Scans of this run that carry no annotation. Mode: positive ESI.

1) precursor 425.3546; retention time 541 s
|ProductMz|INTENSITY [%]|
|-----|-----|
|423.336|94|
|423.193|54|
|385.180|73|
|353.158|63|
|324.327|51|
|270.319|68|
|254.197|75|
|240.272|76|
|226.168|76|
|221.917|100|
|220.943|84|
|173.095|16|
|151.042|60|
|150.134|10|
|90.978|63|

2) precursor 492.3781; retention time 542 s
|ProductMz|INTENSITY [%]|
|-----|-----|
|490.386|21|
|490.339|18|
|489.396|20|
|489.330|15|
|452.352|59|
|451.353|100|
|448.696|16|
|430.908|24|
|379.828|17|
|362.927|20|
|353.259|18|
|329.909|15|
|320.874|15|
|259.167|18|
|249.151|20|
|242.846|15|
|231.167|21|
|230.916|16|
|218.918|43|
|216.924|18|
|210.945|20|
|90.974|25|

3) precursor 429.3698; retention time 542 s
|ProductMz|INTENSITY [%]|
|-----|-----|
|429.374|100|
|427.292|11|
|412.358|13|
|411.368|9|
|393.366|9|
|362.926|16|
|294.946|9|
|263.282|10|
|235.249|9|
|227.178|11|
|226.953|58|
|215.173|9|
|189.127|11|
|187.145|15|
|175.115|24|
|165.160|9|
|158.963|29|
|157.094|18|
|150.124|9|
|149.104|10|
|147.079|10|
|90.972|20|

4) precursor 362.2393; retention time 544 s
|ProductMz|INTENSITY [%]|
|-----|-----|
|362.244|100|
|360.330|11|
|297.694|5|
|295.935|5|
|295.104|3|
|266.086|5|
|246.192|4|
|240.057|4|
|230.049|2|
|229.115|2|
|228.254|2|
|227.281|3|
|226.996|7|
|226.954|38|
|225.096|3|
|158.963|11|
|156.990|4|
|90.976|17|

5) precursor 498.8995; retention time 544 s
|ProductMz|INTENSITY [%]|
|-----|-----|
|497.372|35|
|496.831|16|
|465.340|12|
|456.419|12|
|441.316|13|
|437.898|11|
|430.915|25|
|399.295|12|
|398.279|12|
|397.291|14|
|371.282|15|
|363.928|11|
|362.926|37|
|333.201|12|
|313.224|13|
|292.899|9|
|259.114|10|
|227.958|20|
|226.954|100|
|189.072|13|
|158.965|55|
|90.975|14|

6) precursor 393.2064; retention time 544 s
|ProductMz|INTENSITY [%]|
|-----|-----|
|391.314|67|
|390.362|42|
|378.136|64|
|374.314|63|
|324.198|69|
|322.252|52|
|283.215|94|
|257.930|70|
|226.990|81|
|226.948|69|
|175.152|63|
|158.971|81|
|137.133|100|
|90.980|52|

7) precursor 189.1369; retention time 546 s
|ProductMz|INTENSITY [%]|
|-----|-----|
|189.140|100|
|167.937|21|
|160.117|29|
|149.118|46|
|130.005|10|

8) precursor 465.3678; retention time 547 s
|ProductMz|INTENSITY [%]|
|-----|-----|
|465.371|100|
|463.773|8|
|463.363|8|
|463.306|5|
|463.229|8|
|427.276|8|
|426.392|10|
|424.306|8|
|397.340|8|
|329.186|8|
|294.286|10|
|273.029|8|
|256.018|13|
|235.881|9|
|232.239|9|
|226.962|7|
|98.979|9|

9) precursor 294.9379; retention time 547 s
|ProductMz|INTENSITY [%]|
|-----|-----|
|283.090|11|
|259.167|19|
|227.049|11|
|226.989|19|
|226.951|100|
|210.222|24|
|167.009|22|
|159.971|12|
|158.964|35|
|125.101|19|
|109.096|24|
|90.975|53|

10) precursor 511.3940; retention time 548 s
|ProductMz|INTENSITY [%]|
|-----|-----|
|511.396|100|
|509.841|5|
|509.332|10|
|509.265|5|
|508.340|5|
|495.420|5|
|471.338|6|
|470.185|5|
|442.913|5|
|442.299|12|
|441.296|12|
|429.269|5|
|373.236|5|
|268.164|5|
|265.135|5|
|242.920|5|
|232.133|5|
|182.023|5|
|169.125|5|
|167.071|5|
|158.965|5|
|142.935|6|

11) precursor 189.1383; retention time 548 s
|ProductMz|INTENSITY [%]|
|-----|-----|
|189.138|100|
|161.113|14|
|149.936|32|
|149.118|27|
|147.933|21|
|147.081|14|
|131.969|19|
|129.969|13|
|119.977|17|

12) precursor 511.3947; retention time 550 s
|ProductMz|INTENSITY [%]|
|-----|-----|
|511.395|100|
|509.862|6|
|509.449|4|
|509.368|5|
|509.332|7|
|508.964|5|
|508.380|5|
|469.331|7|
|451.346|5|
|445.341|4|
|443.292|9|
|442.305|5|
|441.301|14|
|381.163|4|
|378.924|6|
|315.152|5|
|242.876|6|
|240.951|6|
|234.056|4|
|226.955|5|
|142.937|9|
|90.972|6|

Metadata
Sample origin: Homo sapiens
Mass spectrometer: maXis
This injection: method: maXis Impact, ESI positive; time: 4 months after first collection (Time2); extract: ethanol-water (1:1); material: hand skin swab
Title: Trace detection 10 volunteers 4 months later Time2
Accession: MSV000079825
